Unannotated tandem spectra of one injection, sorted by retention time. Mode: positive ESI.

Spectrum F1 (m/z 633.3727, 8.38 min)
strong (>30%): 457.3378 633.3724
medium (5-30%): 81.0717 95.0875 107.0874 119.0877 121.1033 163.1506 175.1509 189.1667 235.1726
weak (<5%): 85.0303 93.0719 105.0716 109.1032 133.1032 135.1187 147.1191 149.0985 161.1346 173.1351 177.1662 217.1617 221.1570 263.1684 393.3217 411.3326 439.3260

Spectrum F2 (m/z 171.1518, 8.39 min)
strong (>30%): 72.0462 89.0728 97.0095 120.0256 130.0100 148.0207 148.9792 171.1517
medium (5-30%): 55.0559 72.9389 78.9989 83.0874 89.9417 107.9523 125.9628 130.9685
weak (<5%): 60.9882 71.9311 84.0462 88.9546 90.9495 102.0148 129.9551 130.0518 143.0414 146.9635 147.9647

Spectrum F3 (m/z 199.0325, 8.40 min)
strong (>30%): 106.9940 125.0047 158.0053 176.0161
medium (5-30%): 74.0983 78.9989 97.0095 128.9530 130.0100 146.9635 148.0208
weak (<5%): 55.9361 100.0778 135.9477 153.9586 158.9637 176.9747 199.0324

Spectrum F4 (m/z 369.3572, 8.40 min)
strong (>30%): 369.3570
medium (5-30%): 55.0559 57.0717 67.0560 69.0717 81.0718 83.0874 93.0720 95.0876 105.0719 107.0875 109.1032 119.0876 121.1032 123.1189 133.1034 135.1189 147.1190 149.1350 161.1350 175.1508
weak (<5%): 71.0873 79.0562 85.0304 91.0562 97.1032 98.0077 215.1823

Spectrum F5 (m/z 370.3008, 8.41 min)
strong (>30%): 85.0303 370.3007
medium (5-30%): 60.0825
weak (<5%): 57.0352 69.0716 144.1040

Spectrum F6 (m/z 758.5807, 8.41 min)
strong (>30%): 86.0983 184.0762 758.5800
medium (5-30%): 60.0825 125.0019
weak (<5%): 71.0747 98.9861 104.1089

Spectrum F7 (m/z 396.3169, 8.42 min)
strong (>30%): 85.0303 396.3165
medium (5-30%): 60.0825 69.0716
weak (<5%): 55.0560 57.0352 67.0560 81.0718 83.0875 95.0874 144.1044 332.1274

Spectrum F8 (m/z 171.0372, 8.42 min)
strong (>30%): 72.0462 89.0729 97.0095 120.0257 130.0100 148.0207
medium (5-30%): 55.0560 72.9390 78.9989 83.0874 89.9418 130.9687 143.0421 148.9792 171.0371
weak (<5%): 60.9883 84.0463 88.9544 102.0150 107.9525 125.9632 128.9529 129.9550 130.0522 146.9634

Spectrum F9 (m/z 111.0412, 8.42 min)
strong (>30%): 87.0060 88.0061 97.0115
medium (5-30%): 96.0110 99.0156 106.0169
weak (<5%): 68.0513 68.9952 72.9392 78.0006 79.0009 83.0624 89.0035 100.0132 108.9605

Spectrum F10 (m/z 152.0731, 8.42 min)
strong (>30%): 88.0061 97.0115 110.0620 111.0222 152.0729
medium (5-30%): 79.0006 87.0058 100.0163 106.0168 115.9661 116.9742 120.0274 133.9768 138.9820
weak (<5%): 69.9950 89.0037 99.0155 109.0219 110.0220 111.9703 113.9655 134.0619

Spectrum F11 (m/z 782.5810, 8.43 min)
strong (>30%): 86.0983 184.0762 782.5804
medium (5-30%): 60.0825 125.0019
weak (<5%): 71.0748 98.9861 104.1090

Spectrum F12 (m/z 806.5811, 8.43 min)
strong (>30%): 86.0983 184.0762 806.5802
medium (5-30%): 60.0825 125.0019
weak (<5%): 71.0748 98.9861 104.1090 146.9841

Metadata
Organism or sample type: Homo sapiens
Study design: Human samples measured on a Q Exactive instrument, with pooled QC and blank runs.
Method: Q Exactive
Title: data grenoble-08-06-2020-blabla
